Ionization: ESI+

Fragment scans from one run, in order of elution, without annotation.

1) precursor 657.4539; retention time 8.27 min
657.4546 100
655.4523 21
654.4202 18
654.4661 13
189.1110 10
311.2946 7
381.2168 7
227.1216 7
399.2374 6
654.9501 6
309.2708 6
249.1502 5
317.1703 5
382.2315 5

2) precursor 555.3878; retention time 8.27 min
553.3585 100
555.3857 94
553.4139 36
553.8735 19
172.1059 13
329.3247 10
517.4723 8
169.1176 8
265.1747 8
268.2727 8
137.1059 7
335.2431 7
481.2929 7
179.1055 7

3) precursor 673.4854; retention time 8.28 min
673.4858 100
671.4665 11
671.5048 10
670.4127 4
309.2796 4
670.9333 3
670.5507 3
339.3260 2
307.2654 2
283.2628 2
247.1253 2
117.0951 2
303.1920 2
215.1293 2

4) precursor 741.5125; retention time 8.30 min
741.5097 100
739.5121 6
738.4585 5
309.2762 4
738.9756 4
739.4281 2
738.5269 2
739.5806 2
737.4971 2
312.3097 2
457.2400 2
189.1172 2
739.9781 1
737.9515 1

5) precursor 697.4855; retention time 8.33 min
697.4847 100
311.2979 5
695.4816 4
694.4431 4
695.4354 3
695.5482 3
89.0581 3
309.2876 2
195.1123 2
694.9337 2
673.4689 2
312.2888 2
695.9833 2
323.2551 2

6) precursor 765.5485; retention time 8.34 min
765.5444 100
761.5834 15
763.4875 15
262.1936 13
117.0891 11
762.5842 11
175.1324 10
762.5008 10
233.1773 8
115.0740 7
679.4470 7
283.2659 5
291.2114 5
87.0385 5

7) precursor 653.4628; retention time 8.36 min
653.4619 100
651.4476 29
651.4887 16
651.3782 9
399.2285 9
311.2939 7
637.4786 6
651.9490 6
283.2517 6
125.0947 6
483.3658 6
227.1306 5
650.9542 5
309.2705 5

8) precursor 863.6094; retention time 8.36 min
863.6074 100
861.6225 10
859.6067 9
861.5761 8
860.5811 5
430.3765 5
860.5348 5
862.0576 5
311.2926 5
859.6601 5
551.2952 4
860.0352 4
861.0533 3
151.1151 3

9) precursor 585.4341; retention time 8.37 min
585.4360 100
583.4539 10
558.0173 10
583.3756 10
411.3569 9
582.3972 6
109.1017 5
109.0698 4
581.8811 4
229.0348 4
465.6684 4
350.2791 4
87.0403 4
124.0819 4

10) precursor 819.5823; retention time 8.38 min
819.5823 100
184.0737 8
815.5541 8
816.5374 8
817.5837 8
816.0442 6
817.5492 5
817.0641 4
817.0043 4
340.3258 4
339.3236 3
816.6280 3
815.4939 3
309.2784 3

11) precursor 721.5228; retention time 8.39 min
721.5212 100
719.4681 7
718.4718 6
719.5416 6
719.5086 6
718.5543 5
309.2798 4
717.9597 4
718.9821 4
719.3481 4
704.4855 3
381.2376 3
719.9867 3
701.9438 3

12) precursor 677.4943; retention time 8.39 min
677.4936 100
675.4733 11
674.4588 8
675.4356 8
283.2574 5
674.5502 5
673.9416 4
171.0652 4
658.4587 4
311.2914 4
339.3327 4
615.4826 3
630.8490 3
227.1335 3

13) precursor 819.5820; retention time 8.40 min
819.5818 100
816.5397 28
816.0663 27
815.5701 25
817.5542 14
818.0263 10
817.0312 10
184.0713 8
817.9875 7
175.1381 5
817.7054 5
283.2618 4
199.1348 4
561.2513 4

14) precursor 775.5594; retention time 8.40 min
775.5545 100
773.5092 8
772.5145 5
771.5233 5
772.0251 4
773.9859 4
773.5757 3
772.5526 3
773.0151 3
191.1054 2
339.3283 2
463.2485 2
505.3363 2
773.4098 2

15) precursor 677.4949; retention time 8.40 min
677.4935 100
675.4525 10
675.4940 9
674.4596 7
674.5047 4
675.9524 3
183.0983 2
309.7240 2
674.6127 2
199.0956 2
425.3586 2
223.0742 2
590.4136 2
79.0528 2

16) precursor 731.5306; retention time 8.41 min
731.5291 100
729.5421 6
729.4587 4
729.9542 3
728.4585 2
340.3356 2
727.5321 2
101.0567 2
311.2907 2
309.2877 2
117.0933 2
728.5022 2
407.3551 1
727.9870 1

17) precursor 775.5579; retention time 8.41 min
775.5563 100
771.5096 13
773.5507 12
772.0162 12
772.5103 6
773.0107 5
463.2463 3
309.2783 3
773.9808 2
99.0774 2
744.5018 2
311.2941 2
443.3273 2
467.3268 2

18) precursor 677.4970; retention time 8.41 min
677.4951 100
675.4680 9
199.0965 5
674.4695 4
309.2856 4
215.0876 3
161.0929 3
674.9564 3
659.4679 3
307.2654 3
675.3981 2
339.3232 2
675.9461 2
673.0869 2

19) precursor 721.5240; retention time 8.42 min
721.5215 100
718.5493 8
339.3235 8
719.5213 6
719.4286 5
331.1703 4
718.4969 3
309.2839 3
311.3009 3
87.0407 2
717.5419 2
375.1946 2
718.4288 2
325.2675 2

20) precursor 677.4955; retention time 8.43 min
677.4952 100
675.4664 10
674.4261 6
675.4196 5
311.2970 3
339.3227 3
307.2555 3
674.5332 3
673.9194 3
674.9559 3
297.1883 2
675.9371 2
309.6941 2
147.1160 2

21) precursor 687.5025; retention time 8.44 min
687.5015 100
685.4923 4
684.4741 2
311.2913 2
684.9651 1
403.2552 1
229.1571 1
375.2414 1
431.3131 1
492.3576 1
684.4243 1
443.3484 1
683.4631 1
683.9417 1

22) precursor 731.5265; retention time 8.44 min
731.5278 100
729.5163 27
309.2796 7
723.4725 6
728.5026 6
729.9687 5
728.9402 5
423.3545 5
305.1534 5
340.3286 4
191.0682 4
185.1327 4
293.2051 4
89.0592 4

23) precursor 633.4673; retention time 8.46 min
633.4697 100
631.4631 5
631.4180 5
630.4381 3
339.3232 3
631.9493 2
311.2885 2
548.3724 2
507.3202 2
124.0840 2
617.4896 2
630.9182 2
171.0588 2
246.1154 2

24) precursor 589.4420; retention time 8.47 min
589.4417 100
427.3585 7
587.4324 5
411.3698 5
428.3664 4
339.3284 3
199.0918 3
226.1398 2
561.0294 2
136.1225 2
188.0627 2
558.0234 2
171.0608 2
586.0462 2

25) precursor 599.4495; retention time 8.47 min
599.4476 100
560.5021 3
596.4970 3
597.4865 2
596.4249 2
597.4228 2
181.1219 2
345.2071 1
133.0858 1
189.0936 1
578.5186 1
113.1232 1
210.1783 1
433.2497 1

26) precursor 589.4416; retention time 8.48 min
589.4421 100
587.4142 6
339.3221 4
427.3589 4
586.0494 4
558.0193 4
411.3624 3
157.0870 3
476.0128 3
395.3649 3
378.1964 2
413.3799 2
570.4591 2
577.4930 2

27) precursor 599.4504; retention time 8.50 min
599.4492 100
597.4598 3
596.4225 2
597.4124 2
560.5397 1
558.0027 1
133.1052 1
278.2557 1
482.2677 1
411.3613 1
596.8795 1
345.1504 1
530.4997 1
195.1277 1

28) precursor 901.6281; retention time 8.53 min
901.6253 100
897.5942 14
899.5809 9
899.6791 8
899.6396 8
311.2908 8
898.5802 8
815.5180 6
644.4061 6
309.2773 6
898.0891 5
201.1495 5
899.1303 5
900.0683 4

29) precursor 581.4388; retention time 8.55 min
581.4395 100
579.4329 15
579.3863 14
165.1274 7
177.1189 7
465.2906 6
123.1139 6
579.6304 6
163.1454 5
203.1839 5
578.3793 5
460.0924 5
171.1327 5
181.1188 4

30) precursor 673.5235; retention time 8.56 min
673.5217 100
671.5043 42
670.5012 11
423.3608 11
671.4464 10
411.3623 10
283.2669 8
670.4653 7
417.2229 6
671.3271 6
367.3979 5
425.3877 5
80.0219 5
670.9722 5

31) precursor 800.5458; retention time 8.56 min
800.5463 100
797.5350 39
797.5810 34
798.5157 28
633.4401 24
634.4480 19
796.4956 16
309.2733 15
87.0411 14
798.0649 14
501.3392 13
798.0182 13
798.6378 12
115.0744 12

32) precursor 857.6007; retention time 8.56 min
857.5925 100
853.5966 27
856.0563 19
855.6168 19
854.5372 17
103.0701 15
855.5585 15
311.3093 13
853.5520 13
215.1299 12
854.1900 11
855.0004 11
199.1353 9
855.5153 8

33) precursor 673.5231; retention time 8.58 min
673.5198 100
671.4940 26
670.9525 9
418.2207 5
153.0934 5
670.4883 5
426.4069 4
610.4343 4
198.2011 4
89.0550 4
669.5112 4
281.8539 3
670.5352 3
175.1350 3

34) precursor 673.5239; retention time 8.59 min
673.5226 100
671.5114 38
671.4450 14
411.3683 10
670.9499 5
670.4775 5
199.1280 5
670.4302 4
412.3593 4
113.0729 4
670.5795 4
173.1308 4
179.1078 4
667.3520 3

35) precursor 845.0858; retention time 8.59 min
845.0839 100
841.5506 15
841.6008 12
184.0735 9
842.5349 9
842.0563 6
842.5838 5
701.4872 5
389.2578 4
311.2973 4
843.5173 4
515.3633 4
283.2691 4
237.1432 4

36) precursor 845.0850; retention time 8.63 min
845.0814 100
843.5692 30
842.5964 10
841.5908 9
842.0474 7
117.0908 7
841.0452 6
184.0704 6
842.1007 5
309.2774 5
843.0136 4
737.4856 4
759.4871 3
83.0819 3

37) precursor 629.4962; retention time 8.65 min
629.4957 100
627.4842 25
117.0915 7
185.1366 5
353.2632 5
369.2702 5
325.9807 4
283.2633 4
317.1397 4
597.4544 4
627.2576 4
626.4934 4
625.9221 3
375.2181 3

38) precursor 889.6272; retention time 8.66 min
889.6248 100
887.5964 15
887.6546 9
886.6319 7
886.5884 6
885.6514 6
475.2442 5
117.0895 4
886.1167 4
888.0760 4
885.5179 4
239.1601 3
834.8707 3
887.0674 3

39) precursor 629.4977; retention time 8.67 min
629.4947 100
627.4736 41
117.0982 4
217.1007 3
171.1434 3
201.1105 3
239.2057 3
497.3114 3
626.3657 3
626.4362 3
205.0839 3
572.5598 3
133.0849 3
173.1231 3

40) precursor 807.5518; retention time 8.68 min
807.5447 100
805.5699 28
803.5355 16
805.4980 13
309.2737 12
227.1226 9
804.0189 9
804.2138 8
87.0409 8
804.5845 8
804.5477 8
236.1519 8
806.0268 7
279.1577 7

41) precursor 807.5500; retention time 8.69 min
807.5505 100
175.1311 29
805.5316 28
805.6005 24
803.5656 23
203.1243 22
804.4992 18
804.9694 18
804.0211 16
117.0899 13
804.5298 13
804.5963 13
805.0587 12
311.2978 12

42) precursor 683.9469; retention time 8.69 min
681.4889 100
683.9491 68
680.9583 23
681.9456 21
569.3957 19
682.4241 19
680.5221 17
338.7557 12
680.4597 12
184.0739 11
311.2981 10
548.3214 10
312.2917 10
311.1442 9

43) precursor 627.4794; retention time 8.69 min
624.0320 100
627.4832 90
625.0343 17
625.4647 16
625.9323 14
625.4111 13
625.5139 12
331.9610 11
271.9455 11
269.9427 9
363.1673 8
623.0306 8
221.1959 7
415.9766 7

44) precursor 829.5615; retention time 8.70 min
829.5530 100
233.1740 26
115.0774 20
157.1024 20
827.5866 20
826.5275 19
825.5787 18
807.5652 17
825.6220 17
806.5585 16
283.2588 15
311.2916 15
826.6076 15
173.1182 14

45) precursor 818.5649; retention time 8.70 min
815.5706 100
816.6135 76
184.0737 63
87.0427 53
814.5291 52
815.6199 52
117.0922 51
307.2606 51
816.5518 51
814.5909 50
175.1388 40
815.6981 36
233.1763 35
816.0339 31

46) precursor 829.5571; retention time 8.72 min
829.5596 100
827.5804 35
826.0387 24
283.2620 22
806.5599 18
825.5995 14
826.5473 14
826.6158 11
825.5643 10
185.1156 9
807.5389 9
309.2777 9
301.2037 8
441.3624 8

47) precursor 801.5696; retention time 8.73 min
801.5735 100
799.6055 8
799.5367 8
798.6124 6
798.0063 4
799.4874 4
798.5217 4
283.2582 4
310.2867 4
233.1771 3
797.5013 3
309.2697 3
407.3696 3
587.4256 3

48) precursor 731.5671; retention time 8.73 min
731.5653 100
729.5468 34
728.4680 14
727.5294 8
729.4733 7
728.5504 7
414.3788 5
728.9753 5
447.2794 5
239.1263 5
495.6830 5
101.0576 4
196.0987 4
242.2183 4

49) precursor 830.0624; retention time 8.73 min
830.0582 100
827.5742 56
828.5584 37
826.5336 33
828.0239 27
826.6024 20
309.2778 17
735.4825 15
117.0847 14
745.4953 14
828.0695 14
806.5554 13
307.2811 13
826.9716 13

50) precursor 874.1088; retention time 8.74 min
874.1071 100
872.5615 34
309.2796 30
870.5732 24
871.6478 24
794.5340 17
870.0621 16
871.5659 14
184.0776 14
870.5263 13
871.0787 13
872.0936 12
443.3421 12
557.3802 11

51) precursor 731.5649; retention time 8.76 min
731.5623 100
729.5507 23
728.5258 7
727.5579 5
728.9793 4
729.3884 4
727.9718 3
199.1320 2
373.2379 2
271.2256 2
283.2524 2
310.2865 2
535.4541 2
729.9543 2

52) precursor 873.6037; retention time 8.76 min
873.6032 100
871.6217 58
869.5696 22
870.0734 20
871.1201 15
870.5670 14
872.0980 14
871.5473 12
870.6463 11
307.2686 9
871.0540 9
310.2818 8
787.5133 8
789.5007 7

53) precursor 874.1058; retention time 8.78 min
874.1024 100
872.5978 50
871.6199 42
309.2756 16
871.1306 11
870.5845 8
870.6757 8
795.5381 7
117.0908 7
872.1229 7
870.0730 6
311.2835 5
398.2729 5
794.0305 5

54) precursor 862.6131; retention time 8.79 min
117.0890 100
175.1335 79
244.1618 56
233.1765 51
859.0773 49
215.1462 47
186.1224 39
273.1859 38
302.2029 36
859.5950 36
309.2802 35
291.2167 35
859.5568 28
101.0921 27

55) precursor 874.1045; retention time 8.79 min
874.1035 100
871.6163 83
872.5297 13
870.5766 12
870.0854 11
871.0792 10
309.2806 9
790.5338 7
872.1174 7
871.7249 6
308.2639 6
870.4983 6
307.2625 5
869.5739 5

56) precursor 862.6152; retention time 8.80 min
859.5809 100
302.2090 87
233.1766 87
117.0888 74
215.1457 71
244.1646 64
858.5795 64
175.1327 60
186.1258 54
861.0599 44
860.5799 35
781.5077 31
859.0647 30
862.6126 29

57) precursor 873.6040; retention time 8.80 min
873.6041 100
871.6187 40
870.0719 19
869.5667 10
871.1268 7
870.5881 6
869.6081 6
870.6954 5
870.6566 5
184.0789 4
824.8908 4
295.1852 4
283.2696 3
872.0731 3

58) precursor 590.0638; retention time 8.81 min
590.0626 100
587.5507 41
588.5524 27
587.3202 20
587.4022 17
412.3719 11
97.0977 11
587.0468 10
181.1212 9
574.3794 9
587.4774 8
587.7014 8
588.4150 8
328.2411 8

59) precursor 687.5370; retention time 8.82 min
687.5360 100
685.5222 19
685.4829 16
684.4720 7
683.9922 5
685.3505 5
684.9687 5
311.2907 4
684.5499 4
89.0583 4
83.0859 4
571.4180 3
685.9575 3
133.0950 3

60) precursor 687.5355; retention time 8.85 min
687.5379 100
685.5270 37
684.4437 4
241.0323 3
117.0898 3
193.1154 2
625.4055 2
683.4606 2
350.1889 2
684.5246 2
685.9660 2
115.0777 2
339.1109 2
339.9008 2

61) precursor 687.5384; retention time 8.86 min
687.5362 100
685.5226 26
684.4737 5
611.4675 3
311.2959 3
309.2801 3
403.2430 3
684.7820 3
655.9492 3
500.4264 2
584.3878 2
319.1385 2
202.1453 2
166.1291 2

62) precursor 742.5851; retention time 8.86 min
262.2517 100
724.5715 74
562.5225 48
299.0645 39
739.5591 35
739.4997 34
725.5761 33
280.2620 32
263.2512 29
563.5235 28
281.0485 27
503.1037 23
307.2602 21
167.0572 20

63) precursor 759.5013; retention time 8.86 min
759.5113 100
757.5211 40
757.5991 19
309.2707 16
756.5390 16
293.1458 13
384.3409 12
283.2665 12
675.4556 12
667.4180 11
756.9653 11
399.1829 10
736.4764 10
607.7086 10

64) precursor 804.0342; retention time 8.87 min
804.0276 100
802.5156 45
801.5683 32
801.5425 25
309.2791 22
307.2627 17
800.5367 17
184.0689 17
283.2626 15
311.2885 14
800.8416 11
802.2184 11
227.8094 10
630.0793 9

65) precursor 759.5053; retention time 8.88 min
759.5128 100
757.5411 50
309.2839 39
307.2586 25
756.4940 20
755.5605 13
757.0123 12
192.1346 12
757.6254 12
756.5413 11
312.2993 10
311.2939 10
108.0861 9
109.1020 9

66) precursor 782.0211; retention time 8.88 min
782.0276 100
309.2827 67
779.5392 55
780.5095 47
779.5046 41
778.4810 32
307.2617 29
117.0897 20
778.5627 18
351.2822 17
281.1218 15
752.7658 15
776.5601 14
779.0051 14

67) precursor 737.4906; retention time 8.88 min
737.4946 100
309.2784 44
735.5075 43
262.2544 35
734.4987 24
307.2614 19
724.5767 18
175.1115 17
323.2655 14
718.5067 13
249.1466 11
117.0948 11
459.3271 11
733.9844 11

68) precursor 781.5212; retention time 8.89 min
781.5167 100
309.2768 22
779.5455 19
779.5836 18
307.2661 13
779.0090 10
779.5018 9
137.1051 8
778.5844 8
611.4674 7
778.4758 6
245.2280 6
215.1245 6
625.4432 6

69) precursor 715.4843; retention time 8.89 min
715.4805 100
713.5057 30
712.9834 24
712.4412 18
713.9629 13
713.5490 13
245.2326 11
712.6031 11
187.0949 11
283.2608 11
309.2747 11
127.0375 10
282.8130 10
513.3811 10

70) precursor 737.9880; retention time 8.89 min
737.9987 100
309.2779 49
735.5232 40
262.2516 24
307.2622 24
735.5692 18
735.9766 17
443.3459 16
177.1195 14
735.4501 14
736.1531 13
734.9858 13
459.3560 12
245.2531 11

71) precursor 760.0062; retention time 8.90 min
760.0116 100
757.5349 42
758.4933 16
307.2646 15
309.2804 15
757.9990 13
757.0250 11
756.5351 9
166.1255 8
117.0891 7
708.5098 7
308.2636 6
758.3879 6
324.2158 6

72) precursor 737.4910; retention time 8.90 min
737.4983 100
309.2775 46
735.4905 40
734.9698 19
299.2142 15
139.1101 14
323.2572 14
119.0841 13
721.9447 13
307.2627 13
137.1321 11
733.9822 11
286.1710 11
423.3697 11

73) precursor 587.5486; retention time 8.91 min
587.5500 100
586.0443 32
558.0066 21
585.4155 19
176.1373 16
117.0896 13
584.3842 11
377.1977 9
393.9944 9
183.1077 9
99.0785 9
225.9303 9
585.3037 9
283.2505 8

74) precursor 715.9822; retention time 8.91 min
715.9820 100
309.2789 33
714.4783 31
713.5010 24
713.9746 24
713.5468 23
712.9487 16
307.2527 14
311.2844 12
712.5049 12
301.1848 12
541.3361 10
587.9396 10
297.1780 10

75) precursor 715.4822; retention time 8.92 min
715.4763 100
713.5205 25
309.2797 20
310.2788 12
307.2565 11
712.4442 11
713.6053 10
310.2382 9
659.4287 8
658.4082 8
351.2365 7
395.1515 7
712.8896 7
248.8233 7

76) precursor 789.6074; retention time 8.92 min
789.6064 100
787.5851 22
323.2574 12
786.5258 11
785.5424 10
309.2834 7
786.0098 7
352.3546 7
117.0926 6
788.0107 6
787.0129 6
501.3073 5
702.9836 5
503.3459 5

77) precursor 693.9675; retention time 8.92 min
693.9611 100
691.4936 67
309.2791 63
459.3380 35
690.5392 34
417.2825 31
690.9778 30
690.4390 29
691.4286 29
690.4980 29
307.2654 27
123.1191 26
311.3016 26
501.1599 24

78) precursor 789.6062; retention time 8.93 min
789.6029 100
787.5922 21
786.5157 8
311.2979 5
623.4763 5
701.9523 4
496.3394 3
786.6216 3
785.4639 3
309.2802 3
198.1372 3
258.2061 3
783.5660 3
785.3129 3

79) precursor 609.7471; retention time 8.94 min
609.7445 100
607.4616 19
168.1165 11
191.1295 10
120.0882 9
175.1270 9
310.3161 9
209.0745 8
275.1107 8
244.1662 8
223.0657 7
282.2737 7
427.3492 7
295.1620 7

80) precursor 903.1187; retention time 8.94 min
903.1230 100
901.6148 46
900.6133 22
899.6495 18
899.7068 13
133.0777 12
901.1061 10
325.2755 10
166.1278 10
283.2588 9
87.0388 9
447.2955 9
869.5771 8
505.3469 8

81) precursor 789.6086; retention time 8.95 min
789.6061 100
787.5900 25
787.5164 8
786.5485 7
786.5167 6
786.4734 5
309.2818 4
623.4636 4
785.5693 4
89.0594 4
377.1788 3
199.1302 3
717.9586 3
190.9033 3

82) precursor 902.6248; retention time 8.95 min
902.6274 100
899.6605 12
900.6851 11
115.0748 8
900.6387 8
643.3497 7
244.1686 6
901.0995 6
900.5743 6
898.5985 6
819.5475 6
217.1031 5
83.0798 5
793.0806 5

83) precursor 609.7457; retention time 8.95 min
609.7468 100
607.4122 14
175.1379 12
607.9029 12
580.0104 11
606.4247 11
81.0660 11
579.8871 11
93.0680 10
165.0919 10
565.5603 10
199.1359 9
315.1459 9
607.4555 9

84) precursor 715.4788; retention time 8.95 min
715.4805 100
713.4947 15
309.2794 12
711.5416 11
372.7365 9
712.5233 9
311.3028 8
261.2266 8
308.2568 8
687.4728 8
711.9727 8
713.4173 8
117.0910 7
121.0741 7

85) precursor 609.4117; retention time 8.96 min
609.4081 100
349.2593 12
145.0978 11
263.2440 10
607.4331 9
95.0884 9
392.1801 9
137.0603 9
228.8073 9
302.2045 8
605.9137 8
205.1159 7
261.2261 7
447.3092 7

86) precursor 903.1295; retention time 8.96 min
903.1281 100
901.6188 41
900.6367 15
899.6931 11
117.0915 9
309.2854 8
899.6122 8
900.1572 8
823.5518 7
213.1057 6
215.1330 6
708.4802 6
901.1563 5
899.8711 5

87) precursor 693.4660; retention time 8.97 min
693.4627 100
690.4664 21
309.2775 21
690.9695 18
190.9028 17
691.4728 17
133.0869 13
367.3809 11
111.1142 11
307.2670 9
115.0765 9
488.0741 9
264.2460 9
224.1447 8

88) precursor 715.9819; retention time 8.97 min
715.9806 100
714.4753 87
309.2749 36
713.4929 35
307.2567 23
713.9738 20
309.3039 19
714.0233 17
175.1432 16
712.4835 15
283.2564 13
712.7393 13
209.0775 13
113.0581 12

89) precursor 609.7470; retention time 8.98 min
609.7450 100
589.5345 11
588.5270 9
607.4181 9
121.1014 6
186.1228 6
467.3021 6
608.0572 6
560.6669 5
121.0582 5
326.3036 5
267.1655 4
606.6244 4
301.0631 4

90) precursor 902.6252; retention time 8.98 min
902.6257 100
899.6285 9
307.2662 7
900.0737 7
900.5862 6
900.6820 6
117.0886 5
900.6310 5
843.8397 4
899.3043 4
851.1987 4
898.6618 4
891.6323 4
898.6154 4

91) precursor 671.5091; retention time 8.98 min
671.5045 100
669.4492 15
309.2841 12
669.5065 9
668.9538 8
668.4344 7
107.0844 7
669.3778 7
668.3910 6
669.3187 6
667.9604 6
185.1549 6
389.2508 5
137.1078 5
